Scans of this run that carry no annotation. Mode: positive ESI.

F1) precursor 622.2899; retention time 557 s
524.311 <1.00>
622.287 <0.33>
506.301 <0.18>
525.314 <0.11>
604.278 <0.09>
488.289 <0.06>
432.264 <0.06>
156.101 <0.04>
586.263 <0.04>
530.241 <0.02>
450.276 <0.02>
507.304 <0.02>
414.253 <0.01>
550.290 <0.01>

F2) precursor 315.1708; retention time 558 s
315.170 <1.00>
170.085 <0.73>
154.108 <0.38>
171.089 <0.05>
186.165 <0.03>
153.102 <0.03>
114.961 <0.03>
155.112 <0.03>
181.086 <0.02>
283.114 <0.02>
115.967 <0.02>
116.973 <0.01>
251.058 <0.01>

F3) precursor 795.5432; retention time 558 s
795.540 <1.00>
795.723 <0.03>
795.670 <0.03>

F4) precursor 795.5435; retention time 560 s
795.541 <1.00>
795.670 <0.04>
795.724 <0.03>

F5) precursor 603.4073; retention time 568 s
603.406 <1.00>
429.316 <0.01>
561.359 <0.01>

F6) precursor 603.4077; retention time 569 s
603.407 <1.00>
561.360 <0.01>

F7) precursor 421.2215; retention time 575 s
321.143 <1.00>
341.265 <0.87>
146.981 <0.49>
342.269 <0.43>
221.054 <0.23>
203.044 <0.15>
322.146 <0.12>
417.138 <0.04>
397.113 <0.02>
141.088 <0.02>
222.058 <0.01>
164.992 <0.01>
204.048 <0.01>
359.263 <0.01>

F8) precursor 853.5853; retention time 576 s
853.583 <1.00>
853.787 <0.04>
853.721 <0.04>

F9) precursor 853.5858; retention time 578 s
853.583 <1.00>
184.072 <0.01>
105.868 <0.01>

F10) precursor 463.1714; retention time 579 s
435.149 <1.00>
440.154 <0.90>
458.165 <0.52>
417.138 <0.33>
463.172 <0.12>
422.142 <0.12>
397.112 <0.11>
403.226 <0.05>
399.126 <0.04>
379.100 <0.04>
145.101 <0.03>
149.096 <0.03>
395.097 <0.03>
459.181 <0.03>

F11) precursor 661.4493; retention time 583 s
661.448 <1.00>
619.390 <0.01>

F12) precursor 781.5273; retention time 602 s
781.525 <1.00>
781.704 <0.03>
781.650 <0.03>

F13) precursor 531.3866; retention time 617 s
531.385 <1.00>
411.307 <0.01>

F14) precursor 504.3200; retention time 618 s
149.097 <1.00>
429.308 <0.98>
271.231 <0.69>
248.037 <0.67>
149.022 <0.65>
228.149 <0.61>
127.111 <0.59>
180.116 <0.57>
113.999 <0.57>
249.917 <0.56>
278.724 <0.56>
105.024 <0.53>

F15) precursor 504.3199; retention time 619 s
158.080 <1.00>
308.360 <0.09>
486.462 <0.07>

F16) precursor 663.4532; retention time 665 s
663.462 <1.00>
105.924 <0.07>
146.948 <0.07>
270.222 <0.06>
142.025 <0.06>
279.764 <0.06>
205.833 <0.06>
239.123 <0.06>
474.838 <0.06>
487.784 <0.06>
292.919 <0.06>
505.036 <0.06>
336.912 <0.06>
193.833 <0.06>

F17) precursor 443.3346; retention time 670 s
443.332 <1.00>
442.358 <0.49>

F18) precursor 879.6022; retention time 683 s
799.642 <1.00>
469.348 <0.84>
800.645 <0.10>
879.605 <0.09>
470.352 <0.04>
381.296 <0.04>
711.582 <0.04>
443.332 <0.01>
89.058 <0.01>
586.495 <0.01>

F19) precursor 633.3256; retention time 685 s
633.318 <1.00>
513.375 <0.04>
577.369 <0.03>
514.378 <0.01>
578.371 <0.01>
576.360 <0.01>
553.363 <0.01>

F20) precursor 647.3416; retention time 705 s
647.339 <1.00>
527.390 <0.03>
528.395 <0.01>

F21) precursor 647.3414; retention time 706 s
647.339 <1.00>
527.390 <0.03>
528.395 <0.01>

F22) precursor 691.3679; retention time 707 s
691.365 <1.00>
571.418 <0.03>
572.418 <0.01>

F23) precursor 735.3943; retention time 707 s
735.392 <1.00>
615.443 <0.02>
616.444 <0.01>

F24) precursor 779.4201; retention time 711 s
779.417 <1.00>
557.537 <0.01>
530.601 <0.01>
267.932 <0.01>
545.374 <0.01>
433.385 <0.01>
78.875 <0.01>
651.463 <0.01>
721.278 <0.01>
365.412 <0.01>
256.932 <0.01>
446.419 <0.01>
93.114 <0.01>
315.359 <0.01>

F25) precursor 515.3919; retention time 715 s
515.391 <1.00>
395.312 <0.01>

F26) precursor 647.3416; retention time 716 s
647.340 <1.00>
527.390 <0.03>
535.297 <0.02>
591.356 <0.02>
528.388 <0.01>
519.396 <0.01>

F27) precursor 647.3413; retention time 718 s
647.340 <1.00>
527.390 <0.04>
528.392 <0.01>
519.396 <0.01>

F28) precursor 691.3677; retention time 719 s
691.358 <1.00>
571.415 <0.03>
572.420 <0.01>
341.265 <0.01>
256.323 <0.01>

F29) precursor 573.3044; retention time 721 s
573.302 <1.00>
453.353 <0.03>
493.347 <0.01>

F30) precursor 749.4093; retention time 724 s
749.407 <1.00>
386.182 <0.03>
385.178 <0.03>
629.458 <0.02>
387.173 <0.01>
630.455 <0.01>

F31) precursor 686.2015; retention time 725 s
361.025 <1.00>
359.027 <0.89>
360.028 <0.53>
239.094 <0.46>
91.057 <0.45>
167.055 <0.39>
357.067 <0.35>
225.042 <0.32>
355.069 <0.26>
299.061 <0.20>
301.058 <0.17>
241.091 <0.16>
356.069 <0.16>
431.086 <0.14>

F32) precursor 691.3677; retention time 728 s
691.358 <1.00>
571.415 <0.03>
572.412 <0.01>
563.426 <0.01>
550.485 <0.01>
341.851 <0.01>
334.228 <0.01>
147.116 <0.01>
123.946 <0.01>
67.941 <0.01>
105.984 <0.01>
398.806 <0.01>
256.039 <0.01>
160.118 <0.01>

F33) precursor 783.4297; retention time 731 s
555.219 <1.00>
783.425 <0.48>
556.222 <0.15>
270.985 <0.10>
273.179 <0.10>
329.027 <0.04>
453.282 <0.02>
288.995 <0.02>
726.422 <0.01>
307.224 <0.01>

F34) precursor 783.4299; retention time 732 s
555.219 <1.00>
783.426 <0.48>
556.222 <0.14>
270.985 <0.10>
273.179 <0.08>
329.026 <0.05>
288.995 <0.02>
453.276 <0.02>
726.420 <0.01>

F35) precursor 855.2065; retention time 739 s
855.205 <1.00>
219.176 <0.06>
664.148 <0.05>
305.160 <0.05>
334.370 <0.04>
476.745 <0.04>
427.108 <0.04>
812.818 <0.04>
773.182 <0.04>
209.080 <0.04>
360.759 <0.04>
134.086 <0.04>

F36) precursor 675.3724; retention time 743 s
675.370 <1.00>
555.420 <0.03>
556.422 <0.01>

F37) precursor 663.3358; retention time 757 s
663.328 <1.00>
495.264 <0.14>
576.455 <0.06>
421.268 <0.04>
543.382 <0.04>
535.430 <0.03>
551.322 <0.03>
439.200 <0.03>
152.845 <0.02>
69.087 <0.02>
557.415 <0.02>
180.229 <0.02>
164.050 <0.02>
244.248 <0.02>

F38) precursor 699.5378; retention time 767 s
699.539 <1.00>
669.476 <0.28>
427.253 <0.12>
287.195 <0.05>
457.263 <0.05>
554.450 <0.05>
373.282 <0.03>
369.246 <0.02>
395.263 <0.02>
623.027 <0.01>
318.311 <0.01>
397.181 <0.01>
355.395 <0.01>
286.068 <0.01>

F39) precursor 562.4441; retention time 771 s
562.447 <1.00>
334.234 <0.14>
348.249 <0.10>
320.219 <0.08>
516.245 <0.06>
227.200 <0.04>
488.251 <0.01>
280.919 <0.01>
544.440 <0.01>
531.344 <0.01>
116.075 <0.01>
415.657 <0.01>
255.231 <0.01>
81.979 <0.01>

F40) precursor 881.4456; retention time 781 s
603.219 <1.00>
605.234 <0.78>
881.442 <0.65>
270.985 <0.32>
329.026 <0.20>
323.194 <0.17>
321.179 <0.15>
604.222 <0.14>
606.237 <0.09>
288.996 <0.04>
230.993 <0.03>
501.278 <0.02>
753.573 <0.02>
323.039 <0.02>

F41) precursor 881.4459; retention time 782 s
603.219 <1.00>
881.442 <0.76>
605.235 <0.68>
270.985 <0.28>
329.027 <0.17>
321.179 <0.16>
604.222 <0.16>
323.195 <0.15>
606.238 <0.10>
288.994 <0.05>
579.215 <0.05>
323.038 <0.03>
357.239 <0.03>
501.280 <0.02>

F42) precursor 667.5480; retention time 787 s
667.549 <1.00>
311.293 <0.55>
312.297 <0.47>
208.005 <0.05>
319.222 <0.04>
464.344 <0.04>
322.144 <0.04>
94.045 <0.03>
185.028 <0.03>
505.763 <0.03>
102.899 <0.03>
91.029 <0.03>
90.029 <0.03>
50.039 <0.03>

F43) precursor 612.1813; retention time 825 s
357.067 <1.00>
355.069 <0.50>
239.094 <0.49>
283.261 <0.41>
356.068 <0.38>
299.060 <0.36>
91.057 <0.36>
301.059 <0.27>
241.091 <0.25>
167.055 <0.22>
285.009 <0.21>
255.230 <0.19>
420.994 <0.18>
300.061 <0.15>

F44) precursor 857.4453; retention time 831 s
555.219 <1.00>
857.440 <0.45>
629.234 <0.21>
270.985 <0.13>
347.194 <0.10>
329.027 <0.08>
273.180 <0.05>
288.996 <0.03>
581.229 <0.02>
556.218 <0.02>
681.960 <0.01>
833.967 <0.01>
529.086 <0.01>
112.979 <0.01>

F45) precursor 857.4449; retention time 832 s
555.218 <1.00>
857.442 <0.39>
629.234 <0.19>
270.985 <0.16>
347.194 <0.12>
329.027 <0.09>
273.179 <0.04>
556.220 <0.03>
288.996 <0.03>
230.994 <0.02>
307.224 <0.02>
309.869 <0.01>
200.888 <0.01>
453.281 <0.01>

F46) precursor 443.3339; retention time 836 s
443.333 <1.00>
385.177 <0.19>
290.246 <0.12>
431.995 <0.03>
140.976 <0.03>
212.874 <0.02>
403.899 <0.02>
119.023 <0.02>
396.261 <0.02>
149.988 <0.02>
90.976 <0.02>
303.063 <0.02>
63.040 <0.02>

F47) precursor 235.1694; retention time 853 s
235.168 <1.00>
151.039 <0.23>
111.053 <0.07>
179.106 <0.06>
217.123 <0.02>
175.112 <0.02>
113.964 <0.02>
131.974 <0.02>
189.127 <0.02>
189.091 <0.01>
217.085 <0.01>
211.929 <0.01>
224.899 <0.01>
226.894 <0.01>

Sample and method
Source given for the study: environmental samples
Mass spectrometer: LTQ Orbitrap Elite
Preparation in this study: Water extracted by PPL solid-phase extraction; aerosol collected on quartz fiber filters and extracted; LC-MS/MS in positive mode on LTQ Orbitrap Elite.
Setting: surf zone
Material: seawater or river water
Method: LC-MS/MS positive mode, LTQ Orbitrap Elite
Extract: PPL solid-phase extraction
Site: Border Field
Latitude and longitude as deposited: 32.54 N, 117.13 W
Data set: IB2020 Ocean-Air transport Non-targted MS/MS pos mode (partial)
